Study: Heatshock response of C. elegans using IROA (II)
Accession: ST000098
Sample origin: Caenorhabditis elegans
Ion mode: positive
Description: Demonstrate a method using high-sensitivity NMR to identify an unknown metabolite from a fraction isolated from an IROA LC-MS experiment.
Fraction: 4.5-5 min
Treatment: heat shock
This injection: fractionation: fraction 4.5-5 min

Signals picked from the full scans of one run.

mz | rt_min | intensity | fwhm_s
380.0743 | 4.89 | 1.0e6 | 4
372.2594 | 4.89 | 9.5e5 | 3
327.2014 | 4.89 | 8.6e5 | 3
381.0777 | 4.89 | 6.6e5 | 4
447.2422 | 4.89 | 7.4e5 | 3
114.0662 | 4.89 | 5.4e5 | 4
176.0408 | 4.89 | 4.7e5 | 3
175.0344 | 4.90 | 4.0e6 | 3
113.0598 | 4.90 | 3.3e6 | 4
431.1891 | 4.90 | 8.6e5 | 3
251.0705 | 4.90 | 8.5e5 | 3
432.1927 | 4.90 | 8.3e5 | 3
256.0494 | 4.90 | 7.5e5 | 3
446.2393 | 4.90 | 7.3e5 | 4
448.2452 | 4.90 | 6.5e5 | 3
445.2360 | 4.90 | 5.7e5 | 3
143.9969 | 4.90 | 1.7e6 | 15
237.0047 | 4.90 | 5.8e5 | 3
215.0228 | 4.90 | 5.0e5 | 3
81.5206 | 4.91 | 2.6e6 | 2
210.0439 | 4.91 | 2.0e6 | 3
111.0808 | 4.91 | 1.1e6 | 1
278.0314 | 4.91 | 6.2e5 | 3
295.1288 | 4.91 | 5.1e5 | 3
102.5355 | 4.91 | 1.4e6 | 148
125.0977 | 4.91 | 1.1e6 | 1
103.0539 | 4.91 | 8.1e5 | 1
277.1310 | 4.91 | 5.6e5 | 2
209.0427 | 4.91 | 4.2e5 | 2
304.9921 | 4.91 | 4.1e5 | 2
274.1209 | 4.92 | 2.3e6 | 3
272.1142 | 4.92 | 1.7e6 | 3
273.1174 | 4.92 | 1.2e6 | 3
279.1377 | 4.92 | 1.1e6 | 3
278.1344 | 4.92 | 9.4e5 | 2
199.9877 | 4.92 | 9.1e5 | 73
89.5067 | 4.92 | 7.9e5 | 10
271.1108 | 4.92 | 7.7e5 | 3
104.0573 | 4.92 | 7.5e5 | 1
113.9638 | 4.92 | 7.0e5 | 48
194.1551 | 4.92 | 6.9e5 | 3
193.1479 | 4.92 | 5.2e5 | 3
217.0566 | 4.92 | 4.8e5 | 1
91.0538 | 4.92 | 4.5e5 | 1
193.1575 | 4.93 | 3.0e6 | 3
111.0392 | 4.93 | 2.8e6 | 9
267.0975 | 4.93 | 2.3e6 | 3
124.0834 | 4.93 | 1.2e6 | 3
125.0870 | 4.93 | 5.8e5 | 2
167.0976 | 4.93 | 4.9e5 | 2
268.1008 | 4.93 | 1.6e6 | 3
110.0777 | 4.93 | 1.6e6 | 2
131.1071 | 4.93 | 1.3e6 | 3
175.1245 | 4.93 | 1.1e6 | 3
166.0942 | 4.93 | 1.0e6 | 3
269.1042 | 4.93 | 6.7e5 | 2
119.0685 | 4.93 | 6.2e5 | 4
270.1076 | 4.93 | 5.1e5 | 2
211.0367 | 4.93 | 4.9e5 | 2
152.1075 | 4.93 | 4.6e5 | 2
111.0811 | 4.94 | 4.6e6 | 2
171.1022 | 4.94 | 3.4e6 | 4
190.1290 | 4.94 | 3.3e6 | 3
125.0976 | 4.94 | 2.7e6 | 3
124.0943 | 4.94 | 1.6e6 | 3
112.0882 | 4.94 | 1.0e6 | 2
202.0835 | 4.94 | 8.5e5 | 4
132.0525 | 4.94 | 7.5e5 | 4
104.0615 | 4.94 | 5.9e5 | 3
77.0382 | 4.94 | 5.3e5 | 3
159.9693 | 4.94 | 5.2e5 | 18
179.7708 | 4.94 | 5.0e5 | 3
144.0808 | 4.94 | 4.8e5 | 2
142.1038 | 4.94 | 4.5e5 | 2
189.4916 | 4.94 | 4.2e5 | 2
163.0754 | 4.94 | 5.5e6 | 4
103.0542 | 4.94 | 2.2e6 | 3
140.0793 | 4.94 | 1.8e6 | 3
104.0576 | 4.94 | 1.3e6 | 2
139.0759 | 4.94 | 1.1e6 | 4
143.1072 | 4.94 | 9.0e5 | 2
272.0810 | 4.94 | 8.8e5 | 3
98.0773 | 4.94 | 7.5e5 | 3
129.1046 | 4.94 | 7.1e5 | 3
265.0576 | 4.94 | 6.5e5 | 3
158.9613 | 4.94 | 6.3e5 | 49
376.2535 | 4.94 | 5.7e5 | 2
188.7752 | 4.94 | 5.4e5 | 3
225.2007 | 4.94 | 5.3e5 | 2
219.1743 | 4.94 | 5.0e5 | 4
212.1288 | 4.94 | 5.0e5 | 3
341.0717 | 4.94 | 4.4e5 | 2
131.0492 | 4.95 | 1.9e6 | 3
273.0844 | 4.95 | 1.7e6 | 3
155.1543 | 4.95 | 1.4e6 | 3
124.0854 | 4.95 | 1.2e6 | 3
264.0543 | 4.95 | 1.1e6 | 4
204.1018 | 4.95 | 6.4e5 | 3
123.0715 | 4.95 | 6.1e5 | 2
135.0804 | 4.95 | 5.4e5 | 4
